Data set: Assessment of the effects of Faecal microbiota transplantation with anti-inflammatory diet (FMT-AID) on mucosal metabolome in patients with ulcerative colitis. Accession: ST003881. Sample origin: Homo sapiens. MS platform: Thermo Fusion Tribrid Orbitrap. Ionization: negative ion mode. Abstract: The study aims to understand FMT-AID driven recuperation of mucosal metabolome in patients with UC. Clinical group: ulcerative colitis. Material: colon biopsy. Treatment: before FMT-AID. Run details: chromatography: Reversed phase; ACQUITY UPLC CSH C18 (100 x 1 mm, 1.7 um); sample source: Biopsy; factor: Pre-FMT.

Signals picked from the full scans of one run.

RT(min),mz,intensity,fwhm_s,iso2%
9.93,403.2109,2.0e5,16,-
9.93,313.0787,1.5e5,7,-
9.93,343.2281,5.9e4,7,-
9.93,179.0713,5.7e4,23,-
9.93,371.2001,4.8e4,14,-
9.93,429.2265,4.3e4,16,-
9.93,241.1446,4.2e4,14,-
9.93,435.1499,3.8e4,12,-
9.93,512.2698,3.8e4,75,-
9.93,208.9215,3.5e4,52,-
9.93,328.9041,3.5e4,138,-
9.93,398.2188,3.1e4,12,-
9.93,259.1918,2.5e4,9,-
9.93,281.1761,1.7e4,33,-
9.96,255.2331,2.6e5,7,-
9.96,243.1967,2.5e5,9,-
9.96,520.3781,2.1e5,31,-
9.96,144.1028,1.2e5,7,-
9.96,188.0927,1.1e5,7,-
9.96,516.2737,4.2e4,9,-
9.96,343.2129,3.9e4,17,-
9.96,265.1811,3.9e4,12,-
9.96,514.2855,2.3e4,113,-
9.96,366.1444,2.2e4,70,-
9.96,397.2156,2.1e4,7,-
9.96,258.1536,2.0e4,7,-
9.96,191.9187,2.0e4,45,-
9.99,334.0912,2.0e5,7,-
9.99,201.1495,1.1e5,12,-
9.99,485.2553,4.6e4,7,-
9.99,379.2104,4.3e4,9,-
9.99,548.4096,3.4e4,38,-
9.99,238.0721,2.6e4,10,-
9.99,282.0986,2.4e4,17,-
10.02,215.1653,2.8e5,9,-
10.02,345.1687,2.6e5,7,-
10.02,413.1563,1.1e5,7,-
10.02,281.2487,1.1e5,5,-
10.02,339.1670,1.0e5,9,-
10.02,470.3492,1.0e5,7,-
10.02,556.3266,9.9e4,7,-
10.02,406.1095,8.0e4,7,-
10.02,309.2075,6.6e4,19,-
10.02,380.2812,3.7e4,7,-
10.02,145.0504,1.5e4,19,-
10.05,324.2006,2.6e5,5,-
10.05,435.2757,2.5e5,7,-
10.05,275.1656,1.8e5,5,-
10.05,453.3340,9.1e4,5,-
10.05,459.2735,7.3e4,10,-
10.05,788.5468,3.3e4,66,-
10.05,355.1957,2.8e4,105,-
10.05,307.1918,2.5e4,12,-
10.05,297.1432,2.5e4,68,-
10.05,591.3912,2.0e4,47,-
10.05,381.2269,1.8e4,12,-
10.05,526.3060,1.8e4,26,-
10.05,173.1182,1.7e4,26,-
10.08,826.5622,2.7e5,38,13
10.08,750.5306,2.1e5,54,-
10.08,491.2770,1.5e5,5,-
10.08,365.1409,1.3e5,55,-
10.08,264.0880,1.1e5,7,-
10.08,774.5307,9.7e4,38,-
10.08,471.2429,9.6e4,73,-
10.08,255.1967,9.4e4,10,-
10.08,239.1653,8.9e4,7,-
10.08,379.1224,8.2e4,5,-
10.08,850.5622,7.8e4,33,-
10.08,498.2903,6.4e4,84,-
10.08,291.1968,6.1e4,7,-
10.08,283.1917,5.5e4,10,-
10.08,433.1290,2.7e4,40,-
10.08,798.5308,2.6e4,36,-
10.08,295.1918,2.1e4,9,-
10.08,311.1583,1.9e4,17,-
10.08,806.5842,1.9e4,33,-
10.08,370.2790,1.8e4,28,-
10.08,857.5202,1.6e4,33,-
10.10,303.1968,1.5e5,7,-
10.10,248.9607,1.4e5,143,-
10.10,271.1918,1.2e5,7,-
10.10,402.3595,9.7e4,9,-
10.10,393.2652,6.2e4,7,-
10.10,758.5440,4.2e4,28,-
10.10,477.3231,4.1e4,10,-
10.10,341.2337,3.7e4,19,-
10.10,389.2700,3.5e4,9,-
10.10,365.2701,2.6e4,7,-
10.10,392.2084,2.5e4,52,-
10.10,322.1663,2.4e4,7,-
10.10,239.1402,2.2e4,7,-
10.10,605.4068,2.0e4,38,-
10.10,599.5210,1.9e4,31,-
10.10,747.5196,1.8e4,58,-
10.13,265.0833,1.9e5,7,-
10.13,247.1705,1.5e5,7,-
10.13,267.1968,1.0e5,16,-
10.13,349.2388,8.0e4,9,-
10.13,389.2374,6.5e4,14,-
10.13,314.2421,5.9e4,16,-
10.13,268.1710,5.5e4,9,-
10.13,645.3407,4.4e4,7,-
10.13,215.9218,3.5e4,50,-
10.13,789.5502,1.9e4,33,-
10.16,257.2124,9.7e4,10,-
10.16,388.1561,6.5e4,7,-
10.16,377.2106,2.7e4,9,-
10.16,773.2312,1.7e4,16,-
10.16,484.3376,1.5e4,7,-
10.16,173.0818,1.5e4,30,-
10.19,441.2500,1.0e5,16,-
10.19,300.0672,5.6e4,7,-
10.19,239.0675,4.9e4,12,-
10.19,383.1842,3.5e4,7,-
10.19,347.1997,2.9e4,17,-
10.19,449.2681,2.8e4,136,-
10.19,414.3232,2.4e4,32,-
10.19,495.2796,2.2e4,61,-
10.19,409.2366,1.5e4,23,-
10.22,361.2002,1.4e5,9,-
10.22,283.2645,1.2e5,7,-
10.22,472.3651,1.2e5,7,-
10.22,516.2951,8.7e4,10,-
10.22,393.1724,5.4e4,64,-
10.22,357.2804,4.7e4,17,-
10.22,775.5338,4.2e4,36,-
10.22,462.2999,3.2e4,12,-
10.22,329.2701,2.4e4,7,-
10.22,511.3044,2.3e4,56,-
10.22,297.1453,2.1e4,30,-
10.22,548.2331,2.0e4,7,-
10.22,723.5226,1.9e4,26,-
10.22,431.2212,1.9e4,9,-
10.22,209.0949,1.8e4,68,-
10.22,595.2897,1.8e4,49,-
10.25,804.5778,1.5e5,42,-
10.25,379.1568,1.0e5,71,-
10.25,406.2354,9.7e4,7,-
10.25,112.0516,3.7e4,142,-
10.25,455.2484,2.5e4,89,-
10.25,585.3300,2.3e4,45,-
10.25,437.2681,1.6e4,26,-
10.25,297.2071,1.5e4,10,-
10.28,276.1971,1.2e5,7,-
10.28,299.2017,9.1e4,5,-
10.28,599.3214,6.9e4,80,-
10.28,229.1810,5.6e4,12,-
10.28,510.2835,2.5e4,59,-
10.28,211.1704,2.3e4,12,-
10.31,165.0407,2.4e5,7,-
10.31,285.2074,1.3e5,12,-
10.31,800.5466,9.9e4,39,-
10.31,619.2901,5.2e4,68,-
10.31,337.2002,5.0e4,7,-
10.31,451.2837,4.9e4,84,-
10.31,145.9235,3.5e4,68,-
10.31,130.9467,2.2e4,9,-
10.31,311.1792,2.0e4,24,-
10.31,447.1444,1.8e4,40,-
10.31,159.9468,1.7e4,17,-
10.34,241.1810,1.9e5,9,-
10.34,377.2735,1.5e5,73,-
10.34,564.3318,1.5e5,18,-
10.34,667.4737,1.4e5,38,-
10.34,581.5273,1.1e5,38,-
10.34,598.5176,5.1e4,49,-
10.34,571.4984,4.2e4,44,-
10.34,564.3453,4.2e4,26,-
10.34,401.2704,3.0e4,7,-
10.34,472.2464,2.7e4,80,-
10.34,112.9873,2.4e4,35,-
10.34,101.9413,2.3e4,47,-
10.34,369.2287,2.0e4,10,-
10.34,407.1880,1.8e4,36,-
10.34,217.9524,1.5e4,9,-
10.37,339.2154,7.2e4,9,-
10.37,305.1894,4.7e4,9,-
10.37,339.2544,4.6e4,10,-
10.37,198.9316,3.7e4,122,-
10.37,115.9179,2.9e4,44,-
10.37,572.4096,1.9e4,19,-
10.39,591.4642,2.4e5,5,-
10.39,431.2034,2.3e5,5,-
10.39,395.1537,2.0e5,5,-
10.39,389.2704,2.0e5,7,-
10.39,353.1873,1.2e5,7,27
10.39,435.2759,7.4e4,7,-
10.39,380.2062,6.9e4,7,-
10.39,409.2730,1.6e4,42,-
10.42,371.2444,2.6e5,9,-
10.42,615.4641,2.2e5,5,-
10.42,291.1606,2.0e5,14,-
10.42,637.4466,1.3e5,5,-
10.42,525.3035,1.1e5,66,-
10.42,885.5518,6.5e4,12,-
10.42,448.2478,3.9e4,10,-
10.42,114.0561,2.2e4,180,-
10.42,747.5674,2.0e4,35,-
10.42,835.5357,2.0e4,45,-
10.42,266.1609,1.7e4,117,-
10.42,620.2933,1.7e4,71,-
10.42,341.2701,1.7e4,23,-
10.45,377.1870,2.7e5,5,-
10.45,219.1391,2.5e5,5,-
10.45,455.2035,2.5e5,9,-
10.45,404.2060,2.3e5,5,-
10.45,473.1619,1.0e5,5,-
10.45,496.2691,1.0e5,87,-
10.45,379.1840,8.7e4,5,-
10.45,79.8068,8.5e4,5,-
10.45,173.4678,8.0e4,9,-
10.45,382.2240,7.8e4,5,-
10.45,293.1800,7.8e4,68,-
10.45,287.2230,7.7e4,11,-
10.45,828.7106,6.9e4,7,-
10.45,275.1691,5.8e4,59,-
10.45,79.8076,5.3e4,7,-
10.45,460.1570,5.1e4,7,-
10.45,418.1462,5.0e4,7,-
10.45,459.1463,4.9e4,5,-
10.45,439.2343,4.4e4,7,-
10.45,523.1911,4.0e4,7,-
10.45,435.2887,3.8e4,99,-
10.45,483.2738,3.5e4,95,-
10.45,833.5202,2.7e4,45,-
10.45,433.2730,2.3e4,42,-
10.45,600.3248,2.1e4,54,-
10.45,531.2737,1.8e4,51,-
10.45,116.0714,1.6e4,52,-
10.45,116.0351,1.6e4,11,-
10.48,411.2159,2.3e5,7,-
10.48,663.4652,1.5e5,5,-
10.48,567.3814,1.2e5,5,-
10.48,824.5467,9.6e4,32,-
10.48,566.2510,7.6e4,7,-
10.48,379.2048,6.5e4,7,-
10.48,536.3002,3.9e4,14,-
10.48,743.4147,3.5e4,7,-
10.48,320.9267,3.1e4,7,-
10.48,739.5544,1.5e4,23,-
10.51,311.2230,1.9e5,9,-
10.51,763.5624,1.6e5,26,14
10.51,639.3669,6.8e4,7,-
10.51,341.2126,6.3e4,7,-
10.51,325.2174,5.8e4,7,-
10.51,846.5059,4.8e4,18,-
10.51,467.2787,2.1e4,92,-
10.51,817.5704,2.1e4,26,-
10.51,447.1354,1.9e4,70,-
10.51,339.1642,1.6e4,109,-
10.54,640.4263,2.5e5,19,10
10.54,243.1967,2.2e5,7,-
10.54,323.1716,2.1e5,7,-
10.54,586.3162,1.8e5,7,-
10.54,571.4703,1.3e5,44,-
10.54,283.2281,6.5e4,11,-
10.54,534.3938,5.0e4,18,-
10.54,828.5472,4.3e4,21,-
10.54,705.5201,2.8e4,16,-
10.54,652.4571,2.3e4,18,-
10.54,184.9158,1.8e4,14,-
10.57,562.3160,2.5e5,7,-
10.57,315.1971,2.3e5,7,-
10.57,383.3173,9.6e4,14,-
10.57,544.4513,9.2e4,30,33
10.57,355.3222,7.2e4,13,-
10.57,365.2315,4.7e4,9,-
10.57,714.5536,4.1e4,32,-
10.57,84.5065,3.1e4,13,-
10.57,483.3194,2.3e4,7,-
10.60,303.2332,1.9e5,7,-
10.60,357.2207,1.4e5,7,-
10.60,285.2438,9.4e4,11,-
10.60,416.3389,6.8e4,11,-
10.60,421.1695,6.8e4,7,-
10.60,527.2612,6.6e4,7,-
10.60,309.2440,5.9e4,7,-
10.60,783.5800,5.5e4,7,-
10.60,449.2447,5.3e4,7,-
10.60,610.4464,4.1e4,16,-
10.60,752.5279,3.3e4,25,-
10.60,406.2226,2.5e4,9,-
10.60,267.1716,1.9e4,7,-
10.63,546.3940,2.1e5,14,-
10.63,413.2316,2.0e5,7,-
10.63,427.2627,1.9e5,7,36
10.63,745.5517,1.7e5,21,9
10.63,305.1761,1.0e5,11,-
10.63,381.2208,7.4e4,7,-
10.63,327.2331,6.6e4,7,-
10.63,612.3948,2.7e4,16,-
10.63,762.5107,2.4e4,16,-
10.63,311.1796,2.1e4,35,-
10.66,683.3384,1.7e5,5,-
10.66,606.3039,1.3e5,7,-
10.66,518.2510,1.3e5,7,-
10.66,418.3102,1.2e5,11,32
10.66,528.2872,9.4e4,7,-
10.66,614.3822,8.9e4,7,-
10.66,502.2949,8.9e4,7,-
10.66,506.1969,6.5e4,11,-
10.66,428.3388,5.0e4,11,-
10.66,526.4485,4.5e4,16,-
10.66,550.1887,4.4e4,7,-
10.66,130.9466,2.4e4,19,-
10.66,375.2395,1.6e4,23,-
10.69,612.3318,2.7e5,5,-
10.69,65.3701,9.7e4,14,-
10.69,464.3156,9.1e4,9,-
10.69,333.1843,6.4e4,7,-
10.69,395.2447,6.0e4,5,-
10.69,445.3292,4.9e4,11,-
10.69,415.1452,1.6e4,9,-
10.72,592.2666,1.8e5,7,-
10.72,239.0598,1.6e5,7,-
10.72,624.2046,6.6e4,7,-
10.75,600.2047,2.8e5,7,-
10.75,355.1588,2.2e5,9,-
10.75,478.2855,1.5e5,7,-
10.75,558.2383,4.9e4,9,-
10.75,384.1616,3.1e4,9,-
10.75,585.2562,2.1e4,10,-
10.78,436.3439,1.7e5,7,-
10.78,255.2331,1.6e5,12,-
10.78,408.2526,8.5e4,5,-
10.78,566.3480,6.0e4,14,-
10.78,403.1643,2.9e4,10,-
10.78,442.1672,2.5e4,9,-
10.78,400.1567,1.5e4,7,-
10.81,438.2633,2.5e5,7,-
10.81,299.2234,2.4e5,15,-
10.81,747.4009,2.3e5,7,28
10.81,415.2474,1.9e5,7,-
10.81,774.4199,1.3e5,7,-
10.81,243.1967,8.1e4,10,-
10.81,333.2804,7.1e4,12,-
10.81,329.2489,7.1e4,7,-
10.81,383.2364,6.2e4,9,-
10.81,391.2472,4.7e4,5,-
10.81,447.1849,3.8e4,9,-
10.81,638.4780,3.5e4,24,-
10.81,311.2958,2.3e4,15,-
10.81,385.2334,2.2e4,7,-
10.81,564.3559,1.8e4,10,-
10.83,632.3193,2.2e5,9,-
10.83,554.3030,2.0e5,9,25
10.83,489.2616,1.2e5,7,-
10.83,367.2472,1.2e5,12,-
10.83,519.2530,1.1e5,9,-
10.83,578.3028,1.1e5,14,-
10.83,656.3194,1.0e5,9,-
10.83,650.2781,6.9e4,10,-
10.83,504.3104,6.4e4,12,-
10.83,581.3220,5.4e4,12,-
10.83,365.3431,3.5e4,31,-
10.83,351.1868,3.0e4,10,-
10.83,458.2690,2.4e4,7,-
10.86,333.2207,1.2e5,10,24
10.86,528.2747,1.2e5,7,-
10.86,709.4084,6.7e4,7,-
10.86,335.2364,3.8e4,12,-
10.86,284.2236,3.3e4,12,-
10.86,399.1852,2.6e4,14,-
10.86,767.5483,2.1e4,12,-
10.89,594.2826,2.7e5,9,-
10.89,544.2668,1.9e5,17,-
10.89,576.2044,7.3e4,17,-
10.89,662.2704,2.8e4,9,-
10.89,727.4194,2.3e4,12,-
10.89,584.2536,2.1e4,9,-
10.92,635.4808,5.5e4,5,-
10.92,470.1989,3.6e4,14,-
10.92,658.3360,2.4e4,10,-
10.95,329.2703,7.4e4,10,-
10.95,428.1880,6.4e4,10,-
10.95,402.1642,4.6e4,10,-
10.95,512.3390,3.6e4,5,-
10.95,650.4597,3.5e4,10,-
10.95,381.1958,2.8e4,10,-
10.95,732.5287,1.9e4,14,-
10.95,668.4586,1.5e4,17,-
10.98,597.4860,2.5e5,10,-
10.98,570.4669,2.5e5,12,-
10.98,570.2827,2.4e5,7,-
10.98,265.1574,1.5e5,126,-
10.98,351.2523,8.1e4,14,-
10.98,431.1958,7.5e4,12,37
10.98,744.5650,6.4e4,17,-
10.98,572.4633,6.2e4,14,-
10.98,249.1863,6.1e4,7,-
10.98,684.4528,6.0e4,9,-
10.98,602.2206,5.8e4,10,-
10.98,102.9568,5.7e4,10,-
10.98,561.3560,5.2e4,7,-
10.98,129.9758,4.7e4,17,-
10.98,588.4776,3.5e4,12,-
10.98,419.2400,3.2e4,9,-
10.98,738.5096,2.7e4,33,-
10.98,669.4626,2.5e4,9,-
